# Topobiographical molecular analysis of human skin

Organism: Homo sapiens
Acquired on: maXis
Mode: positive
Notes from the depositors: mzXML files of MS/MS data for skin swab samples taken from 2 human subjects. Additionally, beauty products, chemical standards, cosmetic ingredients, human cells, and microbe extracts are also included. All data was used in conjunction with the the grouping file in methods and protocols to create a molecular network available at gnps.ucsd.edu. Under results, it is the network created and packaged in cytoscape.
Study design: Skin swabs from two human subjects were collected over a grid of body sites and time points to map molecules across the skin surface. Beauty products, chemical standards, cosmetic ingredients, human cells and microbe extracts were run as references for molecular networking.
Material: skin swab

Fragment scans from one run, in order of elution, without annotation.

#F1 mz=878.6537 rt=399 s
Product m/z;relative abundance
133.0871;26
166.1286;21
283.2720;31
328.6747;21
397.2418;21
441.2687;27
568.2263;21
777.5853;31
781.5269;100
782.5231;46
861.4702;24
861.6270;37
862.6174;38
875.5413;30

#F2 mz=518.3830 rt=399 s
Product m/z;relative abundance
133.0880;22
166.0846;20
175.0974;22
201.1113;19
265.1577;26
384.2419;23
417.2439;25
417.7502;21
433.1601;28
468.8126;32
473.8093;21
508.3763;24
516.8400;27
518.3765;100

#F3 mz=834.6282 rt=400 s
Product m/z;relative abundance
97.1057;21
133.0865;29
152.0713;25
221.1363;24
341.2676;31
342.1864;23
499.3432;32
527.3412;23
737.4998;63
739.4973;28
817.5826;100
818.5974;66
819.5893;29
831.5186;25

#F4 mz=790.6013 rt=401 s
Product m/z;relative abundance
133.0835;34
177.0916;33
177.1150;40
183.2069;35
221.1393;60
271.2625;31
273.1692;27
310.1942;27
315.2882;27
401.2169;33
473.2766;25
773.4691;26
773.5624;100
774.5631;97

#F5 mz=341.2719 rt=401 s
Product m/z;relative abundance
105.0322;30
161.0968;13
163.0753;100
204.1763;10
205.1291;11
271.2387;9
322.2733;8
339.1165;12

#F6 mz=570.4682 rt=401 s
Product m/z;relative abundance
177.1130;16
183.2107;7
218.1134;6
221.1390;11
265.1634;11
271.2678;6
283.1769;6
315.2914;11
327.1970;13
371.2276;31
373.2362;6
553.4285;100
554.4309;33
555.4325;17

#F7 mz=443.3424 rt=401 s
Product m/z;relative abundance
141.1112;86
144.0740;100
145.0996;68
163.1415;79
241.1545;68
285.2617;79
288.9876;79
318.1952;68
331.2061;68
340.2181;86
389.3132;71
390.2473;86
407.3337;82
413.7513;71

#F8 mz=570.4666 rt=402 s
Product m/z;relative abundance
133.0845;12
177.1129;18
183.2079;7
221.1378;13
227.2364;5
255.2317;6
283.1723;11
315.2892;12
327.2046;13
371.2299;42
372.2339;7
553.4302;100
554.4341;26
555.4349;5

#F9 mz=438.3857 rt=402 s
Product m/z;relative abundance
103.0357;7
133.0886;27
146.0903;7
177.1118;11
178.1120;11
183.2092;11
239.1492;71
240.1581;12
315.2927;9
355.2130;9
391.7765;7
421.3530;100
422.3559;39
423.3630;11

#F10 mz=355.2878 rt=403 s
Product m/z;relative abundance
142.9379;92
186.0280;100
227.1846;76
228.0484;92
295.2055;76
295.2811;56
297.1763;80
331.2962;84
331.8504;84
332.3214;88
333.6891;96
344.7176;100
353.1738;96

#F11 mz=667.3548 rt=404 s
Product m/z;relative abundance
135.0816;10
215.1345;9
243.1675;10
325.1971;55
360.8860;15
365.1353;93
366.1378;10
367.1469;16
367.2083;19
411.3767;10
523.8224;9
663.4667;93
664.4662;100
665.4736;22

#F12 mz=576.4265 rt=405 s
Product m/z;relative abundance
134.0138;51
175.1159;56
196.1379;51
265.1627;49
306.1333;53
311.1910;73
317.7024;56
369.1552;60
400.8678;56
556.4393;60
562.4403;53
573.3702;64
573.3996;100
574.3919;67

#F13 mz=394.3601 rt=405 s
Product m/z;relative abundance
107.0707;4
117.0972;3
124.0805;3
127.1484;5
133.0837;13
151.0971;5
177.1149;7
183.2116;5
195.1229;100
196.1269;14
316.2913;4
377.3267;46
378.3303;13
379.3291;5

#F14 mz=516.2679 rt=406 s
Product m/z;relative abundance
105.0329;8
177.0919;100
178.0947;11
255.2294;4
276.1537;2
377.1943;18
378.1963;3
417.2422;3
418.2399;2
497.3477;2
499.2386;2
500.2391;2
513.3556;3
514.3621;3

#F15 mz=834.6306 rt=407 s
Product m/z;relative abundance
113.0600;42
115.0537;37
131.0703;37
133.0862;85
207.0211;38
283.2645;100
454.2849;38
617.3962;38
817.5875;70
818.5908;82
827.5354;38
829.0026;63
829.5304;55
832.3890;43

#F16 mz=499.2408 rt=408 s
Product m/z;relative abundance
105.0338;16
123.0470;3
177.0914;100
178.0956;18
179.1012;3
255.2337;3
263.1429;3
377.1973;15
378.2003;5
435.3315;3
445.3292;5
456.1854;2
493.3333;2
497.3601;5

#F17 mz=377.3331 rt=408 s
Product m/z;relative abundance
111.1175;10
125.1303;10
133.0864;44
141.1679;9
151.0980;16
183.2051;9
195.1232;100
196.1257;29
198.1393;10
278.1243;11
287.1316;10
295.2055;10
315.1490;11
337.1008;12

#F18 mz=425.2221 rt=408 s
Product m/z;relative abundance
101.0595;39
128.0673;39
142.1736;44
154.0982;36
166.1337;36
177.1113;41
221.1422;39
239.1496;100
241.1442;37
271.1593;46
351.1778;39
353.2299;47
365.1981;80
423.3653;41

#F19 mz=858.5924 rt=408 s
Product m/z;relative abundance
121.1045;10
196.0794;10
255.2319;100
256.2373;56
283.2621;18
284.2752;11
311.2084;11
483.2903;11
635.3148;14
685.8978;11
841.5486;21
842.5579;17
852.0328;13
856.4703;14

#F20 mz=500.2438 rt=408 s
Product m/z;relative abundance
105.0329;19
106.0365;6
123.0429;5
133.0855;5
177.0910;100
178.0953;16
209.8859;5
255.2321;6
377.1964;12
415.1943;6
417.3378;7
445.3378;6
463.3446;7
497.3192;9

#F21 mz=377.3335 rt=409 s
Product m/z;relative abundance
98.9738;5
111.0475;6
113.1319;7
121.1067;5
127.1435;7
133.0843;40
141.1632;5
177.1143;16
195.1236;100
196.1310;10
197.1245;6
249.1250;6
352.8937;5
361.2979;6

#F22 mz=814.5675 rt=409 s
Product m/z;relative abundance
103.0418;7
137.0574;8
157.1213;7
255.2324;100
256.2371;22
270.2564;7
283.2623;14
349.1812;11
367.1562;7
797.5198;23
798.5277;9
805.5293;9
806.0097;7
808.0152;7

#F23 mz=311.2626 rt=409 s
Product m/z;relative abundance
203.9064;45
247.2472;43
279.2328;40
297.2380;47
309.1277;100
309.2265;43

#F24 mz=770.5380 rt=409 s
Product m/z;relative abundance
107.0517;10
133.0864;11
255.2314;100
256.2370;27
283.2644;17
331.1735;10
355.7903;10
387.3189;10
525.2933;10
550.2695;14
753.4913;46
754.5058;17
755.4971;20
763.9731;16

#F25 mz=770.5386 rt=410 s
Product m/z;relative abundance
117.0929;11
133.0876;16
207.0555;11
215.1607;17
255.2324;100
256.2371;21
283.2647;57
284.2651;13
305.1530;17
507.9772;10
741.4045;11
753.5053;22
754.5038;28
763.9871;11

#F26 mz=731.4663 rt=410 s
Product m/z;relative abundance
165.0950;7
200.0975;6
283.2646;35
357.2393;8
361.7250;7
419.3141;8
469.3126;8
586.3055;8
663.4662;7
710.4754;11
711.4204;6
719.4578;8
729.0703;7
731.4561;100

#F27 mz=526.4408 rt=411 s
Product m/z;relative abundance
117.0907;6
133.0863;23
177.1116;18
183.2116;9
221.1378;12
265.1631;9
315.2921;9
327.2011;100
328.2031;12
329.2107;10
508.3561;7
509.4040;90
510.4099;28
511.4107;14

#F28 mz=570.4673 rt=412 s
Product m/z;relative abundance
133.0865;18
177.1118;17
221.1386;18
271.2623;6
315.2921;12
316.2959;6
371.2262;41
372.2303;14
373.2240;9
465.3826;9
553.4288;100
554.4300;29
555.4356;13
568.4096;6

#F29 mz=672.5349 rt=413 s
Product m/z;relative abundance
104.1060;9
117.0950;8
147.1181;10
172.0251;9
173.1535;40
175.1315;10
209.1491;9
231.1940;22
331.1734;12
473.2639;8
655.4962;10
656.4987;10
669.3407;13
672.5264;100

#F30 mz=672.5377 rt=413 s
Product m/z;relative abundance
115.1107;19
155.0993;24
173.1536;100
174.1563;26
231.1937;32
233.1749;15
251.2130;14
275.1384;14
309.2792;15
348.2815;22
557.4017;15
655.5003;48
656.4987;30
670.3522;19
